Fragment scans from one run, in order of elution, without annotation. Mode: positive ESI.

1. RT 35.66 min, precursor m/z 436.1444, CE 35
+++ (> 33 %): [418.2097, 417.1244, 305.3095, 275.1929]
++ (8–33 %): [404.2755, 401.1996, 391.2063, 390.2408, 371.3623, 348.2029, 264.9746, 251.1417, 156.9154, 149.1410]

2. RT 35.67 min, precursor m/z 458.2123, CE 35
+++ (> 33 %): [440.0818, 343.0923, 329.1558]
++ (8–33 %): [420.8916, 412.1752, 389.2113, 383.0845, 381.2249, 340.9596, 326.2604, 311.0706, 308.2074, 296.2208, 278.1667]

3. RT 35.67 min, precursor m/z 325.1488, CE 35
+++ (> 33 %): [269.1243, 268.1534]
++ (8–33 %): [306.9641]
+ (≤ 8 %): [308.1364, 211.9819, 163.0462]

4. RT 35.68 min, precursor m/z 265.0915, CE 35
+++ (> 33 %): [247.0945, 229.0090]
++ (8–33 %): [219.2617, 216.8989, 209.1939, 205.0714, 175.1438, 144.9881]
+ (≤ 8 %): [220.0967, 211.0923, 200.9055, 176.9750, 161.0867, 102.8867]

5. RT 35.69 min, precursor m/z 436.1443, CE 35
+++ (> 33 %): [417.3007, 399.9285, 367.1593, 353.2643, 305.2908, 275.1422, 264.8778]
++ (8–33 %): [427.0238, 335.2282, 282.2485, 273.2585, 268.0571, 258.2053, 220.9034]

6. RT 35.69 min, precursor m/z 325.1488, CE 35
+++ (> 33 %): [269.2238, 268.1453]
++ (8–33 %): [307.0963]
+ (≤ 8 %): [163.0721]

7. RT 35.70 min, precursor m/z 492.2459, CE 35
+++ (> 33 %): [458.8907, 440.9049, 279.1284]
++ (8–33 %): [458.1852, 440.1574, 297.1750, 295.1763]
+ (≤ 8 %): [475.9831, 439.5040, 438.8492, 278.1624, 276.9322]

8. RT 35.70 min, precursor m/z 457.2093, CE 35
+++ (> 33 %): [440.2630, 343.0631, 329.1509]
++ (8–33 %): [441.1466, 419.4568, 397.0535, 370.3359, 326.1359, 325.2985, 311.0417, 308.2279, 296.2899, 278.1011, 179.0943]

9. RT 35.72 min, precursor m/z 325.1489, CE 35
+++ (> 33 %): [269.2196, 268.1220]
++ (8–33 %): [306.9807]

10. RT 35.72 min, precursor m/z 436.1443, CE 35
+++ (> 33 %): [417.4757, 392.3274, 307.0858, 275.2198]
++ (8–33 %): [418.1304, 391.2192, 376.4014, 340.0318, 323.1621, 306.2482, 288.7722, 273.2821, 264.8836, 256.2176]

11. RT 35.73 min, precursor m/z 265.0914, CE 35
+++ (> 33 %): [247.0453, 228.9586]
++ (8–33 %): [237.1355, 223.1358, 222.0623, 221.0850, 219.1618, 211.0843, 205.0625, 186.2168, 178.1927, 175.0320, 147.1117, 97.0726]

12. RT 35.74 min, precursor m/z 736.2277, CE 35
+++ (> 33 %): [718.4125, 709.5791, 700.5621, 699.9562, 695.3054, 651.5560, 607.0910, 581.3992, 574.3011, 532.9387, 514.0623, 435.3951, 230.0772, 218.1210]

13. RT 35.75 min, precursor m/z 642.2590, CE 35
+++ (> 33 %): [624.2590, 590.2397, 559.7684, 485.4730, 481.3588, 480.7089, 282.3274]
++ (8–33 %): [599.8876, 541.4536, 510.1374, 406.3821, 380.2930, 319.2600, 300.0020]

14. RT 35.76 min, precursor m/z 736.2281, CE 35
+++ (> 33 %): [718.3436, 704.1391, 700.3387, 690.0217, 603.4802, 574.3223, 573.6586, 572.2711, 559.9849, 504.8051, 426.4069]
++ (8–33 %): [701.3862, 692.2165, 602.0937]

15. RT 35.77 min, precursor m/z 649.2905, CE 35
+++ (> 33 %): [631.3373]
++ (8–33 %): [495.2949, 487.1709]
+ (≤ 8 %): [613.3643, 588.4185, 528.0414, 520.1976, 517.1580, 503.7167, 481.0894, 429.3433, 410.1456, 318.2632, 227.2687]

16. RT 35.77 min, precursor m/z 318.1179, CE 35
+++ (> 33 %): [301.0762, 261.1175]
++ (8–33 %): [301.8375, 283.1664, 242.1802, 157.1000, 139.9703, 139.0323]
+ (≤ 8 %): [291.1669, 273.0222]

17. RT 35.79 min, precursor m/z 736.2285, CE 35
+++ (> 33 %): [718.1594, 605.7873, 372.3192]
++ (8–33 %): [691.2487, 649.0522, 606.6585, 574.0714, 558.7038, 488.3414, 470.3439, 459.1960, 418.0856, 412.4517, 319.3521]

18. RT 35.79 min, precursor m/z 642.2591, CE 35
+++ (> 33 %): [617.7903, 510.1961, 485.4779, 481.2652, 480.2104]
++ (8–33 %): [630.5137, 624.6484, 623.9688, 600.2065, 561.1815, 559.7764, 520.9166, 465.8287, 273.0109]

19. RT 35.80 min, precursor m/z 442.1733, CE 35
+++ (> 33 %): [297.1526]
++ (8–33 %): [309.9880, 279.0986, 251.1096, 145.9448]
+ (≤ 8 %): [424.1815, 288.1469, 190.9725, 177.0283, 175.0618, 146.9636]

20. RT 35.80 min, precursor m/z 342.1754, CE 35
+++ (> 33 %): [333.8552, 325.8736, 325.1746, 298.1485, 297.1688, 181.1120]
++ (8–33 %): [312.0607, 307.2215, 289.3278, 266.1966, 243.2027, 240.1767, 163.8689, 162.9913]

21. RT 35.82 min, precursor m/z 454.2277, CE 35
+++ (> 33 %): [436.2516, 292.1194]
++ (8–33 %): [446.4030, 437.4610, 418.3503, 411.3672, 377.1069, 333.1146, 326.9818, 321.9301, 284.9517, 284.3052, 255.8895, 212.7603]

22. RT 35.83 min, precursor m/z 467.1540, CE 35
+++ (> 33 %): [449.0064, 305.1887]
++ (8–33 %): [450.0091, 431.4211, 300.8521, 287.1230, 137.0921]
+ (≤ 8 %): [416.4101, 364.8064, 345.9181, 337.3141, 304.0786, 303.2986, 297.2955]

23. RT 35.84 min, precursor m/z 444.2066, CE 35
+++ (> 33 %): [426.2300, 338.9965, 338.3698, 320.8660]
++ (8–33 %): [299.2609, 298.2570, 297.1078]
+ (≤ 8 %): [416.3394, 319.7568, 310.0291, 282.2151, 176.8793, 162.9012, 148.0955]

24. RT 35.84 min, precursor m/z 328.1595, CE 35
+++ (> 33 %): [310.9996]
++ (8–33 %): [283.1927]

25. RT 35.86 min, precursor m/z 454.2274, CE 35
+++ (> 33 %): [436.1991, 321.8466]
++ (8–33 %): [445.3235, 437.1493, 411.2540, 408.3695, 404.9736, 333.2332, 327.0609, 300.2106, 281.2903, 275.0847, 246.1841, 195.0877]

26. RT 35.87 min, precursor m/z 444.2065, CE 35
+++ (> 33 %): [338.9473, 321.0302]
++ (8–33 %): [426.2293, 408.9242, 338.3330, 320.3376, 297.1873, 250.8885]
+ (≤ 8 %): [427.0367, 408.2858, 356.2509, 315.2983, 302.9069, 144.9664]

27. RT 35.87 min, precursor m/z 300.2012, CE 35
+++ (> 33 %): [283.1506]
++ (8–33 %): [286.0337]
+ (≤ 8 %): [193.2232]

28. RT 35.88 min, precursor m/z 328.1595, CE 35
+++ (> 33 %): [311.1066]
++ (8–33 %): [283.1301]

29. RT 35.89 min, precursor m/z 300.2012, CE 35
+++ (> 33 %): [286.0858, 283.1435]

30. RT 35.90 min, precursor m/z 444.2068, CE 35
+++ (> 33 %): [338.8023, 320.9417]
++ (8–33 %): [426.2797, 320.1512, 162.9973]
+ (≤ 8 %): [297.1602, 250.8524]

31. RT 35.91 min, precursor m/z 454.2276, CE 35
+++ (> 33 %): [436.1498, 410.2887]
++ (8–33 %): [445.0399, 437.1819, 418.2243, 411.2008, 409.1231, 396.2462, 378.1440, 346.7929, 308.2386, 306.8877, 292.1615, 174.0272]

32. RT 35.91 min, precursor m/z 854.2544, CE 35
+++ (> 33 %): [836.4741, 809.5969, 725.2850, 722.1746, 692.0504, 650.1241, 560.3238, 413.1071, 406.8526]
++ (8–33 %): [818.4296, 792.4528, 656.4794, 631.0679, 555.8306]

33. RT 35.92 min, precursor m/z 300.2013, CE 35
+++ (> 33 %): [283.0839]
+ (≤ 8 %): [286.1018]

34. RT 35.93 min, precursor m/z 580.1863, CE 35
+++ (> 33 %): [406.8773, 389.0007, 369.1289, 351.0104, 332.9979, 229.0576]
++ (8–33 %): [424.8377, 404.1999, 368.4163, 315.0909, 302.9680, 248.8406, 247.0918, 230.9621]

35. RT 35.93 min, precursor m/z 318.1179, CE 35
+++ (> 33 %): [300.9418, 300.1462, 261.2650, 258.0932, 139.0403]
++ (8–33 %): [309.7332, 283.2527, 282.2727, 273.0836, 272.2566, 244.1416, 225.9616, 193.8944, 156.1012]

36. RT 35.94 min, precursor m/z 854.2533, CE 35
+++ (> 33 %): [836.1701, 795.1129, 779.3046, 725.1092, 722.0443, 707.2706, 560.3881]
++ (8–33 %): [774.3773, 724.2736, 723.3753, 682.3065, 681.6422, 566.0801, 446.0980]

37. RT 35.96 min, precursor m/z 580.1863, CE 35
+++ (> 33 %): [406.9662, 389.0588, 369.2083, 351.1940, 333.0130, 228.9893]
++ (8–33 %): [424.8370, 404.2421, 315.1603, 302.8271, 248.8837, 246.9840, 230.9886, 205.0839]

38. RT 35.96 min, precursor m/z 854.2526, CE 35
+++ (> 33 %): [836.4358, 725.3995, 722.3228, 560.3828]
++ (8–33 %): [835.5303, 779.1188, 724.7552, 707.4624, 705.4266, 691.1792, 674.0362, 642.4995, 565.9277, 497.2156]

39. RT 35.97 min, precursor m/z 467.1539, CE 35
+++ (> 33 %): [450.3736, 449.1999, 448.0789, 305.1252]
++ (8–33 %): [458.1020, 452.2719, 431.0713, 385.7896, 366.2443, 362.2730, 340.9693, 304.1617, 248.7648, 136.9788]

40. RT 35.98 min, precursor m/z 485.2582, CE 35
+++ (> 33 %): [467.2232, 397.2389, 353.0710, 309.1178]
++ (8–33 %): [448.0485, 440.7379, 418.9371, 412.7862, 411.9655, 395.1062, 347.2827, 322.9603, 191.1424, 172.9913]

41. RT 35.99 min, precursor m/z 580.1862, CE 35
+++ (> 33 %): [406.8481, 388.9691, 368.9058, 351.0555, 333.0752, 229.0631]
++ (8–33 %): [424.7577, 404.1147, 315.1393, 303.0048, 248.8978, 247.0747, 230.9678, 205.1102]

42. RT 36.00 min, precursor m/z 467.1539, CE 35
+++ (> 33 %): [305.2864]
++ (8–33 %): [450.2677, 448.7375, 431.0113, 420.9405, 412.9355, 380.1541, 375.2904, 304.0526, 300.9978, 291.0158, 287.1625]
+ (≤ 8 %): [346.9708, 136.9239]

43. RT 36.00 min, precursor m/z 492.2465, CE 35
+++ (> 33 %): [474.1228, 456.6685, 295.1227, 277.1566]
++ (8–33 %): [482.8886, 470.1501, 439.3394, 438.5041, 377.1073, 363.1760, 359.2170, 345.1663, 330.0067, 327.3081]

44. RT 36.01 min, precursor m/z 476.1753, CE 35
+++ (> 33 %): [458.3719, 327.1356, 297.0514]
++ (8–33 %): [347.1685, 329.1574, 308.1968, 279.1068, 259.0425, 189.0762, 165.0661, 147.0094]
+ (≤ 8 %): [325.9927, 309.0755, 260.9764]

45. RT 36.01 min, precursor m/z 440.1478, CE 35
+++ (> 33 %): [422.1916]
++ (8–33 %): [423.2505]

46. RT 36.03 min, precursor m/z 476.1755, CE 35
+++ (> 33 %): [297.1902]
++ (8–33 %): [458.2741, 326.9862, 308.2608, 279.1389, 165.0664, 147.0291]
+ (≤ 8 %): [347.2697, 329.2601, 326.0291, 309.0664, 206.9895, 189.1690]

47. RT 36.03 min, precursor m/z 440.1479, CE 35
+++ (> 33 %): [422.1402]
++ (8–33 %): [423.2204]

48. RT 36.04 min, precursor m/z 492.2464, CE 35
+++ (> 33 %): [474.2110, 456.8775, 456.2604, 438.8886, 363.2079, 345.1321, 330.2324, 295.1209]
++ (8–33 %): [404.1920, 377.3544, 327.1296, 277.0680, 243.2367, 216.9534]

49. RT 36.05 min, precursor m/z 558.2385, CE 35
+++ (> 33 %): [540.0147, 396.3890, 378.7540, 361.0228]
++ (8–33 %): [541.1885, 539.2010, 522.4160, 514.0703, 495.3779, 492.5593, 429.3510, 367.2540, 342.9778, 325.0334]

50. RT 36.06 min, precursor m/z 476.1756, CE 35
+++ (> 33 %): [297.1378]
++ (8–33 %): [279.0732]
+ (≤ 8 %): [458.2011, 327.1989, 326.3858, 164.9390, 146.9824]

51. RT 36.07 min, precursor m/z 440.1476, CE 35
+++ (> 33 %): [422.1306]
++ (8–33 %): [423.2189]

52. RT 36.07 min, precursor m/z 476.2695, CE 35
+++ (> 33 %): [297.1698]
++ (8–33 %): [326.7932, 279.0289]
+ (≤ 8 %): [458.3507, 164.9162, 147.0168]

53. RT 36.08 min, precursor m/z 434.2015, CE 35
+++ (> 33 %): [272.1320]
++ (8–33 %): [417.2250, 416.2434, 388.3364, 312.2732, 271.0992]
+ (≤ 8 %): [424.7091, 398.1412, 392.1601, 381.0406, 277.1781]

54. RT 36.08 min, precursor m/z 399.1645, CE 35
+++ (> 33 %): [237.0213, 163.0526]
++ (8–33 %): [381.3635, 380.7617, 341.1194, 317.2440, 278.3306, 269.1672, 219.1387, 201.0727, 190.9297, 130.9262]
+ (≤ 8 %): [245.0246, 160.9897]

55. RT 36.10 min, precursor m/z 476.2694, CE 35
+++ (> 33 %): [297.1091]
+ (≤ 8 %): [279.2002, 165.0197]

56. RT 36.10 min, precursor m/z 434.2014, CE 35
+++ (> 33 %): [416.0540, 272.1997, 271.1267]
++ (8–33 %): [417.4896, 406.0695, 398.7643, 393.7024, 388.3346, 380.9043, 374.9107, 362.1958, 347.1960, 254.9846, 253.3149]

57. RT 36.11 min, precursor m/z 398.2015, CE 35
+++ (> 33 %): [380.3693, 352.2894, 351.1357, 350.2015, 338.1389]
++ (8–33 %): [323.1278, 303.0367, 300.0193, 288.0680, 280.3513, 278.2094, 268.3221, 189.0836, 163.0659]

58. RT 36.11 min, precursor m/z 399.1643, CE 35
+++ (> 33 %): [237.0370, 163.0222]
++ (8–33 %): [381.1645]
+ (≤ 8 %): [321.3837, 310.1365, 299.2996, 278.9929, 259.1960, 204.8317, 200.9215, 160.9030, 131.0986, 129.1165]

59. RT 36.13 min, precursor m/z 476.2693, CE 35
+++ (> 33 %): [297.1360]

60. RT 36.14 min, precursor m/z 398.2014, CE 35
+++ (> 33 %): [380.0763, 352.2074, 350.2445, 327.9273, 277.3478]
++ (8–33 %): [384.2432, 368.0802, 362.4202, 339.1446, 324.2737, 311.1516, 308.1201, 258.9464, 150.0269]

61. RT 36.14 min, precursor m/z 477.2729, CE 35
+++ (> 33 %): [298.1319, 297.0996]

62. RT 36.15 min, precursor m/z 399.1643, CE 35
+++ (> 33 %): [237.0416, 163.0663]
++ (8–33 %): [339.3040, 201.0474, 130.9705]
+ (≤ 8 %): [381.2018, 369.1848, 337.4107, 310.1176, 244.8880, 219.2067, 205.1160]

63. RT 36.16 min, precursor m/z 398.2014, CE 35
+++ (> 33 %): [380.1735]
++ (8–33 %): [366.1225, 354.4063, 348.2031, 332.1271, 312.2885, 310.2260, 308.0172, 294.8791, 252.8055, 244.1416, 222.8773]
+ (≤ 8 %): [297.2292, 238.9819]

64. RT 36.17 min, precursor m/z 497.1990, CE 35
+++ (> 33 %): [479.2476, 455.2065, 335.1114]
++ (8–33 %): [480.2278, 478.3358, 461.3743, 437.0529, 317.1186]
+ (≤ 8 %): [453.3352, 363.4213, 336.3292, 298.2197, 275.2000, 243.1669]

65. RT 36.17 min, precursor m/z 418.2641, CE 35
+++ (> 33 %): [401.2209]

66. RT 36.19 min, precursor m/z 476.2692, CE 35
+++ (> 33 %): [298.1528, 297.2962]

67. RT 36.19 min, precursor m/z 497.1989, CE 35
+++ (> 33 %): [479.1977, 455.2536, 335.2883]
++ (8–33 %): [461.4052, 437.3064]
+ (≤ 8 %): [443.1728, 377.3529, 227.2349]

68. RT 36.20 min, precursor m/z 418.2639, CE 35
+++ (> 33 %): [401.2191]

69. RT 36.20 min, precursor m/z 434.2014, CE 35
+++ (> 33 %): [416.4989, 375.0617, 272.1939]
++ (8–33 %): [403.0015, 399.2760, 376.2514, 366.0818, 362.1469, 356.0322, 327.1010, 310.1869, 271.1814, 228.1005, 157.0812]

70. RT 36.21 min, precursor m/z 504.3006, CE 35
+++ (> 33 %): [297.1166]

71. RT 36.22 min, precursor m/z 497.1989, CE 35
+++ (> 33 %): [479.3257, 455.3362, 335.2665]
++ (8–33 %): [478.1678, 463.0083, 461.2503, 437.1575, 419.1706]
+ (≤ 8 %): [488.2169, 480.3683, 464.1475, 453.3449, 379.0788, 377.2184]

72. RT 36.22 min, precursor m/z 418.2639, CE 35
+++ (> 33 %): [401.1872]

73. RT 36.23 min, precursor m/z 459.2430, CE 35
+++ (> 33 %): [441.2332]
++ (8–33 %): [445.3040, 436.9741, 423.2957, 392.8911, 381.0506, 338.9312, 330.1511, 314.3251, 312.3299, 285.3455, 218.9660]
+ (≤ 8 %): [416.3618, 389.2384]

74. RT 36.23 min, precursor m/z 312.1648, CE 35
+++ (> 33 %): [294.2277, 240.1294]
++ (8–33 %): [295.0372, 284.3208, 267.0365, 116.1412]
+ (≤ 8 %): [281.1057, 280.1472, 267.9920, 262.3267, 256.2353, 252.1201, 208.1917, 162.1023]

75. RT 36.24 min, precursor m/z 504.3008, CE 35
+++ (> 33 %): [297.0853]

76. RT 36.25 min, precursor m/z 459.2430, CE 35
+++ (> 33 %): [441.2680]
++ (8–33 %): [451.0972, 442.2374, 415.2624, 401.0928, 397.3526, 390.0225, 383.3259, 379.1801, 339.0502, 330.0599, 321.0069, 297.1966, 283.0552]

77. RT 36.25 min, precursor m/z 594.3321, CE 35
+++ (> 33 %): [415.1968]

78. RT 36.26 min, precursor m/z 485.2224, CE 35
+++ (> 33 %): [467.2468, 397.0805, 333.2527, 321.2881]
++ (8–33 %): [450.7888, 424.3602, 383.2344, 378.4024, 350.9566, 341.3077, 338.6843, 336.1858, 320.2242, 309.0691]

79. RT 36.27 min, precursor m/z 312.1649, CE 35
+++ (> 33 %): [295.0436, 240.1457]
++ (8–33 %): [298.1707, 294.0820, 284.3259, 268.0831, 266.1299, 168.1575]
+ (≤ 8 %): [285.1860, 280.2783, 267.0958, 263.9273, 212.0345, 207.8625]

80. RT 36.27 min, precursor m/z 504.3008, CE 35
+++ (> 33 %): [297.0868]

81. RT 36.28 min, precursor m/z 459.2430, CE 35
+++ (> 33 %): [441.1997]
++ (8–33 %): [445.2560, 432.4060, 423.0005, 413.3381, 373.2447, 335.4077, 329.3598, 312.3896, 309.1751, 290.9032]
+ (≤ 8 %): [384.1715, 381.2181, 295.2318]

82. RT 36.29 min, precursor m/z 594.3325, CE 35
+++ (> 33 %): [415.1882]

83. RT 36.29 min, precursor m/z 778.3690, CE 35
+++ (> 33 %): [616.2748, 378.2244]
++ (8–33 %): [760.3054, 759.3812, 658.2277, 602.3633, 601.3012, 557.9902, 538.6881, 367.3143]
+ (≤ 8 %): [598.4444, 512.0410, 467.2364, 287.2355]

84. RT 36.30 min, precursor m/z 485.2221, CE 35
+++ (> 33 %): [467.3412, 353.0993, 338.7408, 323.3611, 321.0538, 309.1819, 147.0400]
++ (8–33 %): [449.1835, 410.2293, 397.3279, 395.1036, 335.3071, 333.1814, 287.1560]

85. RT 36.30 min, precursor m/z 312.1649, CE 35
+++ (> 33 %): [295.0053, 240.1448]
++ (8–33 %): [297.7433, 294.3473, 270.1176, 265.9904]
+ (≤ 8 %): [290.1024, 284.0606, 268.1774, 248.1103, 162.8119, 124.0300, 122.0152, 109.0541]

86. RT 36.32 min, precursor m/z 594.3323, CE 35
+++ (> 33 %): [415.2507]

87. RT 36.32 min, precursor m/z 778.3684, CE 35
+++ (> 33 %): [760.4561, 616.3054, 602.4567, 601.3398, 597.5906]
++ (8–33 %): [734.9191, 716.2734, 658.5324, 649.3489, 598.8801, 587.4992, 561.8465, 510.7071, 247.0135]

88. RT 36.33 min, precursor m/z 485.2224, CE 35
+++ (> 33 %): [467.3880, 427.4839, 425.2972, 353.1604, 346.2180, 339.1482, 308.9110, 146.8342]
++ (8–33 %): [468.3846, 411.2946, 394.2735, 322.8156, 303.1526, 258.2851]

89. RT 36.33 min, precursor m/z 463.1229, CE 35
+++ (> 33 %): [301.0699]

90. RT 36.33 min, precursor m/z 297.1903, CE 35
+++ (> 33 %): [177.0373, 147.0574, 133.0735, 102.9222]
++ (8–33 %): [253.1543, 221.1576, 209.0717, 190.9014, 88.9801]
+ (≤ 8 %): [279.0549]

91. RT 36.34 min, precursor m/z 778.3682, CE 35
+++ (> 33 %): [759.7661, 616.3950, 529.9761, 378.1765]
++ (8–33 %): [761.4907, 760.4146, 716.2294, 706.6486, 645.5256, 615.6682, 614.8951, 602.1886, 601.4336, 430.2632]

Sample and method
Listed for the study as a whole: Petroselinum crispum, blank sample
Instrument: LTQ-FT (Thermo Fisher Scientific)
Sample: organism: Petroselinum crispum; tissue: shoot; treatment: greenhouse grown; cultivar: Paramount
Project: LC-MS analysis of parsley
